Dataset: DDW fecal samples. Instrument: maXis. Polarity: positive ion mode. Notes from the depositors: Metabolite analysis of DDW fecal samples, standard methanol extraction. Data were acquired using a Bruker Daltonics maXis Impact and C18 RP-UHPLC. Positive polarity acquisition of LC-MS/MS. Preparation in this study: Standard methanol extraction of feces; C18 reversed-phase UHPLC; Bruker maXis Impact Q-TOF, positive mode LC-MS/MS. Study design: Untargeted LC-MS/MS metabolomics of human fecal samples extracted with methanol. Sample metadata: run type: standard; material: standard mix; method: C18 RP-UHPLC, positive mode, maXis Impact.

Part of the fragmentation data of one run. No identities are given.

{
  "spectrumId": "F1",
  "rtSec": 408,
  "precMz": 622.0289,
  "peaks": [[622.029,100],[540.005,12],[477.988,5],[558.017,4],[393.970,3],[455.987,2],[475.993,2],[413.975,2],[541.008,2],[331.955,1],[415.970,1],[351.960,1],[289.940,1],[457.987,1],[478.982,1],[353.956,1],[291.935,1],[269.936,1]]
}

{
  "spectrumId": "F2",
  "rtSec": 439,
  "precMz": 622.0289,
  "peaks": [[622.029,100],[540.006,12],[477.990,5],[558.017,5],[475.993,3],[393.968,2],[455.987,2],[413.976,2],[541.007,2],[415.972,2],[331.954,1],[351.957,1],[559.016,1],[289.944,1],[353.957,1],[457.980,1],[329.958,1],[291.939,1],[287.948,1],[478.982,1],[395.968,1],[333.948,1]]
}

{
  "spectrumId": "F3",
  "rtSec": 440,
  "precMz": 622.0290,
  "peaks": [[622.029,100],[540.006,12],[477.990,4],[558.016,4],[475.993,3],[393.970,3],[455.989,2],[413.977,2],[415.971,2],[541.010,1],[331.953,1],[351.960,1],[289.941,1],[457.983,1],[395.963,1],[291.938,1],[290.924,1],[373.964,1]]
}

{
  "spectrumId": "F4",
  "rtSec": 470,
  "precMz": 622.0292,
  "peaks": [[622.029,100],[540.006,12],[477.989,5],[558.016,4],[393.972,2],[475.993,2],[455.986,2],[413.976,2],[541.010,2],[415.970,2],[331.953,1],[289.944,1],[457.984,1],[351.960,1],[353.957,1],[269.936,1],[373.966,1],[287.947,1],[352.944,1]]
}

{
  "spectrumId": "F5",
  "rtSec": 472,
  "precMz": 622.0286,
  "peaks": [[622.029,100],[540.005,12],[477.991,4],[558.017,4],[475.993,3],[455.986,3],[393.969,2],[415.972,2],[541.009,1],[331.955,1],[413.976,1],[351.959,1],[289.943,1],[353.953,1],[395.967,1],[478.992,1]]
}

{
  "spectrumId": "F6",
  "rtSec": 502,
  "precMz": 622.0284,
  "peaks": [[622.029,100],[540.005,13],[477.990,5],[558.016,4],[475.993,3],[393.969,2],[455.986,2],[413.976,2],[415.972,2],[541.009,2],[331.953,1],[351.962,1],[329.960,1],[457.981,1],[353.955,1],[291.939,1],[478.989,1],[289.944,1],[371.968,1],[287.946,1]]
}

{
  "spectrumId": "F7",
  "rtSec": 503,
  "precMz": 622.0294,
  "peaks": [[622.029,100],[540.006,13],[477.988,5],[558.015,4],[475.995,3],[393.970,3],[455.988,2],[541.010,2],[413.978,2],[415.971,2],[331.951,2],[351.958,1],[289.944,1],[457.985,1],[478.978,1],[559.019,1],[291.938,1],[395.965,1],[391.976,1],[290.927,1],[333.950,1],[287.948,1],[353.954,1],[125.991,1],[269.936,1]]
}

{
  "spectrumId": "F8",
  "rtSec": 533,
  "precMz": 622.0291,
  "peaks": [[622.029,100],[540.006,12],[477.987,5],[558.018,5],[475.993,3],[393.972,2],[455.985,2],[415.973,2],[413.978,2],[541.007,2],[331.954,1],[289.942,1],[457.983,1],[287.947,1],[269.933,1],[351.957,1],[291.941,1],[559.023,1],[333.948,1],[353.956,1],[309.954,1]]
}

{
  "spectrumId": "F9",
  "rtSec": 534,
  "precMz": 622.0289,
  "peaks": [[622.029,100],[540.007,12],[477.989,4],[558.017,4],[475.995,3],[393.970,2],[455.987,2],[413.977,2],[415.973,2],[541.007,2],[331.953,1],[289.943,1],[291.938,1],[353.952,1],[351.958,1],[478.990,1],[290.930,1],[457.985,1],[559.018,1]]
}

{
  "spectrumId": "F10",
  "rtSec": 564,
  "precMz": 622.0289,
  "peaks": [[622.029,100],[540.005,12],[477.988,4],[558.015,4],[393.971,2],[455.987,2],[475.993,2],[415.972,2],[541.007,2],[413.976,1],[331.954,1],[351.958,1],[457.982,1],[353.954,1],[329.955,1],[478.990,1]]
}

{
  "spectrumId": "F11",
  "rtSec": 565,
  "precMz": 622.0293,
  "peaks": [[622.029,100],[540.006,12],[477.988,5],[558.018,5],[393.971,3],[475.993,3],[455.991,2],[413.978,2],[331.953,2],[415.971,2],[541.009,2],[457.981,1],[351.959,1],[289.941,1],[559.021,1],[353.955,1],[478.988,1],[290.925,1],[395.967,1],[373.963,1],[333.946,1],[287.944,1]]
}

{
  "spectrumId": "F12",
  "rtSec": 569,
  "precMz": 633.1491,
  "peaks": [[633.151,100],[357.070,11],[355.069,9],[223.067,4],[287.003,4],[361.031,3],[301.058,3],[299.069,3],[282.049,3],[356.075,2]]
}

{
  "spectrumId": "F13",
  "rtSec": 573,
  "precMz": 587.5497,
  "peaks": [[587.551,100]]
}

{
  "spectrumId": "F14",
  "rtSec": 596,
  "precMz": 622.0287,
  "peaks": [[622.029,100],[540.005,11],[477.990,4],[558.016,4],[393.969,2],[455.986,2],[475.994,2],[415.970,2],[413.978,2],[541.007,1],[331.954,1],[351.958,1],[457.984,1],[289.942,1],[353.957,1],[395.965,1],[373.962,1]]
}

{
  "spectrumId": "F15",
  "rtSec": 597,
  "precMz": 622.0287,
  "peaks": [[622.029,100],[540.005,12],[477.990,4],[558.018,4],[393.971,3],[455.987,3],[475.993,3],[413.977,2],[415.972,2],[331.951,1],[541.009,1],[351.960,1],[289.942,1],[395.966,1],[457.984,1],[559.024,1],[353.954,1]]
}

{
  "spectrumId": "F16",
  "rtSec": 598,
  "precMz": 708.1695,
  "peaks": [[708.170,100],[534.524,6]]
}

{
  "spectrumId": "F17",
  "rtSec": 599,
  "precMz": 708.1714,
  "peaks": [[708.170,100],[358.070,5],[357.066,5],[301.061,4]]
}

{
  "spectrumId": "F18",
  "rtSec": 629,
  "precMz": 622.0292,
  "peaks": [[622.029,100],[540.005,12],[477.990,5],[558.016,4],[475.994,3],[455.986,2],[393.970,2],[415.971,2],[413.977,2],[541.007,2],[331.953,2],[351.958,1],[457.986,1],[289.942,1],[353.955,1],[478.984,1],[291.941,1],[269.935,1],[373.964,1],[290.925,1],[333.950,1]]
}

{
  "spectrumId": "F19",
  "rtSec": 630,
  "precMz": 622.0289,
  "peaks": [[622.029,100],[540.006,12],[477.989,5],[558.016,4],[475.992,3],[393.969,3],[455.987,2],[413.977,2],[541.007,2],[415.974,2],[331.952,1],[351.960,1],[457.982,1],[478.986,1],[289.941,1],[353.954,1],[291.939,1],[559.017,1],[352.947,1]]
}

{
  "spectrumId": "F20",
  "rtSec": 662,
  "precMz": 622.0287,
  "peaks": [[622.029,100],[540.006,12],[477.989,5],[558.016,4],[475.992,3],[393.971,3],[455.988,2],[415.972,2],[413.977,2],[331.953,1],[541.009,1],[351.959,1],[289.942,1],[353.954,1],[457.983,1],[559.020,1],[478.990,1],[291.938,1]]
}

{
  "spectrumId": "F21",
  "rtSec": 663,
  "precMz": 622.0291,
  "peaks": [[622.029,100],[540.007,12],[477.990,5],[558.018,4],[475.992,3],[455.987,3],[393.970,2],[413.977,2],[415.972,2],[541.008,1],[331.953,1],[351.959,1],[457.982,1],[289.944,1],[353.954,1],[478.986,1],[333.948,1],[269.936,1],[559.022,1],[291.938,1]]
}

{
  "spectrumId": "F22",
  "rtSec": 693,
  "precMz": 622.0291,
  "peaks": [[622.029,100],[540.006,14],[477.989,5],[558.017,4],[475.993,3],[393.970,3],[455.987,2],[413.977,2],[415.971,2],[541.009,2],[331.952,1],[351.959,1],[457.985,1],[353.956,1],[289.942,1],[287.947,1],[478.988,1],[559.021,1],[391.975,1],[291.937,1]]
}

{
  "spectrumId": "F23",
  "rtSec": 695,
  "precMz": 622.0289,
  "peaks": [[622.029,100],[540.006,11],[477.989,4],[558.016,4],[475.993,3],[393.971,2],[455.988,2],[415.973,2],[413.977,1],[541.006,1],[331.953,1],[351.960,1],[457.984,1],[289.942,1],[478.989,1],[353.956,1],[559.017,1]]
}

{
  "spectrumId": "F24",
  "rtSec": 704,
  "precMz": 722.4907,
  "peaks": [[551.330,100],[495.268,100],[607.391,74],[663.455,62],[608.396,50],[552.330,40],[664.460,25],[496.266,24],[439.205,18],[497.268,14],[553.329,10],[609.393,6],[440.202,5]]
}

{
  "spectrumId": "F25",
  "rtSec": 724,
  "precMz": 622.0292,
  "peaks": [[622.029,100],[540.006,12],[477.988,4],[558.018,4],[475.993,3],[393.970,2],[413.975,2],[455.987,2],[541.011,2],[415.972,1],[331.954,1],[351.961,1],[289.942,1],[457.984,1],[478.991,1],[559.020,1],[353.957,1]]
}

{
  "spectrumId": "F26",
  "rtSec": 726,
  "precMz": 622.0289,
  "peaks": [[622.029,100],[540.006,12],[477.988,5],[558.016,4],[475.994,3],[393.969,3],[455.988,2],[413.978,2],[415.972,2],[541.008,1],[351.958,1],[331.954,1],[289.943,1],[457.982,1],[333.947,1],[478.989,1],[353.958,1]]
}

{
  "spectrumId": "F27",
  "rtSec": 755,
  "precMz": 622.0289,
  "peaks": [[622.029,100],[540.006,12],[477.989,5],[558.018,4],[475.993,3],[413.978,2],[393.969,2],[455.986,2],[415.972,2],[541.010,1],[331.953,1],[289.943,1],[351.961,1],[457.988,1],[353.955,1],[311.946,1],[391.975,1]]
}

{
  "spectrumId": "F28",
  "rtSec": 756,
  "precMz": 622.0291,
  "peaks": [[622.029,100],[540.006,11],[477.989,5],[558.015,4],[475.993,2],[455.987,2],[393.971,2],[413.976,2],[415.973,2],[331.953,1],[541.007,1],[351.960,1],[457.985,1],[333.949,1],[329.958,1],[289.944,1]]
}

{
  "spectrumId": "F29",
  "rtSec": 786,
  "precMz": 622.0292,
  "peaks": [[622.029,100],[540.006,12],[477.990,5],[558.015,5],[475.994,4],[393.971,3],[455.986,2],[331.952,2],[413.978,2],[415.975,1],[541.006,1],[351.960,1],[353.957,1],[289.940,1],[457.979,1],[287.946,1],[395.971,1],[478.990,1],[391.975,1],[329.958,1],[309.951,1],[333.952,1],[559.021,1]]
}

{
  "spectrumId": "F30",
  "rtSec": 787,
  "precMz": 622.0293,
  "peaks": [[622.029,100],[540.005,12],[477.989,5],[558.018,4],[475.994,4],[455.988,3],[393.972,3],[351.956,2],[415.970,2],[331.952,2],[413.973,2],[541.009,1],[391.972,1],[457.984,1],[373.963,1],[289.948,1],[333.948,1],[411.974,1],[125.991,1],[287.947,1],[394.981,1],[245.936,1],[291.934,1],[269.935,1],[353.958,1],[602.020,1],[478.981,1],[559.025,1],[477.003,1]]
}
